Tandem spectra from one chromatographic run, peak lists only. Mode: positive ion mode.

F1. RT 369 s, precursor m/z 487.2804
83.0860	5
123.0805	100
124.0838	9
175.0501	11
193.0606	58
194.0641	6
297.1229	15
315.1334	32
316.1365	6
371.1961	5
411.2274	32
412.2305	11

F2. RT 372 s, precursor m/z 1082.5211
83.0497	6
111.0443	16
127.0756	4
129.0546	6
155.0702	100
156.0735	11
173.0807	28
217.1068	26
389.1801	6
433.2063	7

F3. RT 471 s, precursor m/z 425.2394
98.9846	11
103.0757	100
104.0791	6
127.0155	7
147.1014	16
163.0627	6
167.0553	7
181.0709	23
207.0898	13

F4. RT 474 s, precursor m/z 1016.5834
89.0602	4
103.0757	100
104.0790	5
147.0471	5
147.1015	29
181.0737	6
207.0866	10
225.0425	7
251.1127	7

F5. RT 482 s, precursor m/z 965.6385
87.0455	1
89.0612	2
95.0173	1
103.0757	19
104.0802	1
117.0927	1
133.0876	1
147.0491	1
147.1014	4
155.0724	2
173.0826	1
683.3834	2
684.4003	1
965.6372	100

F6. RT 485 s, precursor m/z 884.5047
103.0757	100
104.0790	4
147.1015	26
181.0709	6
207.0865	8
225.0426	6
251.1126	5

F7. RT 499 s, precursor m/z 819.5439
87.0455	2
89.0611	6
95.0164	3
103.0757	39
104.0803	2
133.0877	3
147.0473	2
147.1035	8
155.0723	4
225.0425	2
389.2145	7
407.2248	16
408.2303	3
819.5331	100

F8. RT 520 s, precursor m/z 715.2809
87.0454	1
89.0611	2
91.0578	2
95.0164	2
103.0757	17
104.0802	1
133.0860	1
145.0700	1
147.0473	2
147.1015	3
155.0722	2
173.0806	1
217.1099	1
225.0431	1
309.2786	2
358.0748	1
359.0717	1
433.2458	1
715.2814	100

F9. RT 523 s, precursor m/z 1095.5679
87.0454	3
89.0611	3
95.0171	3
103.0757	47
104.0800	3
147.1016	11
155.0724	3
1095.5590	100

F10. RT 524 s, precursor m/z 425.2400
103.0757	100
104.0802	6
147.1035	16
163.0625	4
167.0578	6
169.0371	4
181.0710	21
207.0868	14
225.0464	5

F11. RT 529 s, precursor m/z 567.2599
85.1025	3
87.0453	2
89.0611	9
91.0580	7
95.0163	6
103.0769	41
123.0806	6
133.0877	4
147.0490	4
147.1035	7
219.0767	4
225.0465	3
299.0623	4
341.1559	3
359.0271	5
397.2180	3
467.3335	3
468.3311	2
567.2607	100

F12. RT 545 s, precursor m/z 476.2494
103.0770	12
111.0457	11
155.0724	100
156.0759	13
173.0812	19
217.1069	24
389.1886	12
433.2065	96
434.2105	26

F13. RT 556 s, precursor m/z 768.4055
89.0602	4
103.0757	100
104.0790	5
147.0471	9
147.1014	27
149.0446	4
167.0553	14
191.0731	4
225.0426	5
237.0789	6
299.0612	15
300.0619	4
311.0971	5
768.4045	4

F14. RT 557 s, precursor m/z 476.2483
83.0504	4
111.0456	12
155.0701	100
156.0750	4
173.0808	25
217.1106	16
235.0549	9
291.1190	13
347.1764	26
389.1811	15
403.2385	13
433.2065	96
434.2084	26

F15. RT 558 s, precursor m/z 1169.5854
89.0610	3
91.0589	3
95.0173	3
103.0757	48
104.0803	4
147.0489	3
147.1015	11
255.2315	18
309.2783	14
1169.5769	100

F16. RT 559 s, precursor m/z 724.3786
103.0757	100
104.0789	5
147.1014	24
167.0553	12
207.0866	5
225.0425	5
237.0788	8
299.0611	11
311.0971	6

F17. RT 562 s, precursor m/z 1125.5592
89.0612	5
95.0174	3
103.0757	58
104.0802	4
133.0875	3
147.0489	3
147.1035	13
225.0463	3
255.2315	33
283.2679	3
309.2783	23
1125.5519	100

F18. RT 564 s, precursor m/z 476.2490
111.0457	11
155.0701	100
156.0758	9
173.0809	21
217.1104	14
347.1813	5
389.1873	16
433.2070	95
434.2102	29

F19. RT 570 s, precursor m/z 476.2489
111.0455	13
155.0702	97
156.0755	10
173.0808	28
217.1104	12
389.1862	12
433.2068	100
434.2092	30

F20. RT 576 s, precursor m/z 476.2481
111.0456	12
155.0701	100
156.0750	4
173.0833	23
217.1070	19
389.1876	15
433.2071	76
434.2110	25

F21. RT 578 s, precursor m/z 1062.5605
87.0455	6
89.0612	14
91.0580	7
95.0174	5
103.0757	100
104.0803	6
115.0756	5
117.0912	5
133.0877	7
147.0471	9
147.1035	30
167.0577	9
225.0428	4
239.0947	18
299.0615	11
1062.5487	4

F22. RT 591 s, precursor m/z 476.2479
111.0457	13
155.0702	100
156.0755	5
173.0813	24
217.1067	21
389.1866	13
433.2066	73
434.2104	22

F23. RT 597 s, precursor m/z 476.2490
83.0504	5
111.0455	14
155.0702	100
156.0755	5
173.0808	27
217.1100	13
389.1875	16
433.2072	64
434.2094	24

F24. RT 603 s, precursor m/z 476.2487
89.0607	4
111.0454	11
129.0553	5
155.0701	100
156.0755	11
173.0807	37
217.1073	29
389.1876	14
433.2072	75
434.2095	24

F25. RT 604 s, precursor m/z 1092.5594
87.0446	5
89.0612	10
91.0588	7
95.0164	4
103.0758	100
104.0793	5
133.0878	6
147.0491	7
147.1015	24
167.0558	4
225.0427	8
239.0947	12
299.0621	5

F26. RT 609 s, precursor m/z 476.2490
111.0454	10
155.0723	100
156.0756	11
173.0809	24
217.1105	20
261.1346	5
389.1855	11
433.2059	68
434.2086	19

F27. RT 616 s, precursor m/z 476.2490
111.0458	11
155.0701	100
156.0761	13
173.0832	25
217.1077	22
261.1374	4
389.1884	15
433.2070	75
434.2098	21

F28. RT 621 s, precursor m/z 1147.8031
87.0454	2
89.0612	4
95.0174	3
103.0769	48
104.0800	2
147.1035	10
1147.8052	100

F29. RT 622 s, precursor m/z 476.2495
83.0502	5
111.0457	13
155.0724	100
156.0757	7
173.0836	33
217.1074	22
389.1881	15
433.2060	76
434.2103	21

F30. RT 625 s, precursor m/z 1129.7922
89.0612	3
95.0173	2
103.0757	38
104.0803	2
133.0877	2
147.0490	2
147.1035	7
225.0469	2
1129.7942	100

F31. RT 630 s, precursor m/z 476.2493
85.0771	4
111.0457	12
155.0723	100
173.0809	27
217.1068	24
389.1878	15
433.2064	69
434.2102	27

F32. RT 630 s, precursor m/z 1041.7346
87.0454	3
89.0611	6
91.0588	3
95.0174	4
103.0757	61
104.0802	3
133.0877	5
147.0472	4
147.1016	11
225.0465	3
1041.7412	100

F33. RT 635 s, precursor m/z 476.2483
111.0455	13
155.0702	100
173.0808	26
217.1106	19
389.1875	15
433.2070	59
434.2179	13

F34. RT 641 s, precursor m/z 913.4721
89.0612	11
91.0588	4
95.0165	6
103.0757	100
104.0791	6
133.0876	5
147.0470	8
147.1036	17
225.0462	6
299.0664	5

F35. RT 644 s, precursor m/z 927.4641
87.0455	4
89.0611	12
91.0587	5
95.0174	6
103.0757	100
104.0790	7
133.0878	6
147.0491	6
147.1014	18
225.0463	5
285.0155	4
299.0667	5
407.2321	4

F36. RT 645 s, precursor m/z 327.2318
90.9772	32
112.0882	2
158.9643	5
327.2291	100

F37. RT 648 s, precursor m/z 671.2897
89.0610	1
90.9772	8
103.0758	6
128.9553	1
158.9639	8
226.9552	11
255.0976	1
255.2316	7
256.2379	1
283.2678	4
301.2148	2
309.2825	1
469.2783	1
520.1191	1
535.3284	3
671.2878	100

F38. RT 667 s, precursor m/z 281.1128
84.9603	48
89.0602	34
102.9716	9
107.0718	33
175.0506	18
193.0971	28
208.8866	27
213.8922	10
214.9052	10
216.9507	13
218.8707	8
219.0763	100
220.0799	18
226.8980	9
231.8994	72
232.9155	8
234.9609	28
236.8782	46
237.0867	48
241.8877	28
249.9128	9
259.8943	47

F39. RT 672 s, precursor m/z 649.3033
83.0504	4
111.0455	14
155.0702	100
156.0758	6
173.0691	6
173.0834	23
217.1072	33
389.1866	6
605.2833	5
649.3085	22

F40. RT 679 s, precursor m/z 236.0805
84.9612	6
87.0453	5
111.0454	5
113.9639	10
131.9759	6
155.0702	26
156.0754	5
163.0278	12
169.9352	18
173.0834	5
181.0410	5
183.9124	18
185.9305	6
201.9225	19
203.9381	17
213.9224	100
214.0889	10
214.9274	8
219.9332	8
226.8973	6
231.9328	17
236.0804	33

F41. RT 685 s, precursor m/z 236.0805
84.9612	6
113.9651	5
131.9758	4
155.0723	23
163.0302	8
169.9328	21
173.0835	5
183.9149	19
185.9306	6
193.1002	5
201.9258	26
203.9415	16
213.9224	100
214.0889	8
214.9254	7
219.9329	12
226.8962	4
231.9328	16
236.0803	27

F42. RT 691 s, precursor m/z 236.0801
84.9610	5
111.0456	4
155.0724	16
163.0298	9
169.9327	23
173.0833	4
183.9123	18
185.9306	6
193.1001	7
201.9225	27
203.9386	20
213.9223	100
214.0887	5
214.9262	8
219.9331	12
231.9330	21

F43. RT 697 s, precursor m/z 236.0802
155.0701	20
163.0274	7
169.9327	19
173.0832	5
183.9146	19
185.9304	4
201.9225	22
203.9383	19
213.9224	100
214.0888	5
214.9265	8
219.9335	11
231.9332	17
236.0803	19

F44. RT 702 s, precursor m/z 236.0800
84.9611	4
155.0701	19
163.0301	9
169.9327	19
183.9123	19
185.9305	5
201.9223	20
203.9387	19
213.9225	100
214.0862	6
214.9264	6
219.9333	11
231.9333	18
236.0802	23

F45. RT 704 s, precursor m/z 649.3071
111.0451	11
124.9907	5
155.0703	100
173.0831	24
176.0825	5
178.0012	7
217.1107	43
371.4324	6
497.6672	7
649.3157	26

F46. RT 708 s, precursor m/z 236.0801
155.0724	21
163.0278	8
169.9327	19
173.0833	4
183.9120	19
185.9304	6
201.9227	21
203.9384	21
213.9225	100
214.0890	4
214.9266	9
219.9339	8
231.9368	17
236.0802	23

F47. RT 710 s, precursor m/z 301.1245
84.9608	9
130.0234	4
138.9569	5
145.0370	4
213.9098	6
224.9005	5
251.8879	10
254.8506	8
301.1255	100

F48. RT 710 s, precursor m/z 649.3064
111.0453	8
155.0701	100
165.9864	4
167.0407	4
173.0832	25
187.1277	5
217.0905	6
217.1103	27
231.1904	4
243.8637	5
291.0164	4
358.7244	5
463.2100	5
590.3759	5

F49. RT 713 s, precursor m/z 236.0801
84.9610	4
155.0702	20
163.0280	8
169.9329	18
181.0644	4
183.9123	17
201.9227	19
203.9382	17
213.9225	100
214.0891	9
214.9259	6
219.9332	11
231.9332	18
236.0803	23

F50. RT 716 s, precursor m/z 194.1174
82.9348	3
89.0613	7
107.0508	4
109.9605	2
113.9655	2
118.9548	2
135.0461	46
136.0495	4
141.9725	5
142.9804	8
147.9592	2
149.9638	3
170.9757	14
172.9553	2
172.9802	2
188.9276	6
194.1208	100

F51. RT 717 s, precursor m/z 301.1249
84.9609	7
134.0595	4
195.8965	5
196.0212	3
251.8886	7
254.8515	4
254.8904	4
261.8194	4
279.8720	3
293.7526	4
301.1252	100

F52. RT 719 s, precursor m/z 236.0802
84.9611	4
155.0704	21
163.0300	9
169.9329	23
173.0834	5
183.9149	17
201.9258	22
203.9383	23
213.9226	100
214.0858	8
214.9264	7
219.9331	10
231.9328	16
236.0804	28

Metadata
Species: Homo sapiens
Instrument: Q Exactive
Study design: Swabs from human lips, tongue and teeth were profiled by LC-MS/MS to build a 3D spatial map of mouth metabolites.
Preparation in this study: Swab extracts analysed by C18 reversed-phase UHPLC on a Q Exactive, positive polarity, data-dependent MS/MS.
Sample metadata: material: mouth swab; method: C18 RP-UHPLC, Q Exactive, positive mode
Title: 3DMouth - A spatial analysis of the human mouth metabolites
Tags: Human, Swab, Mouth, Teeth
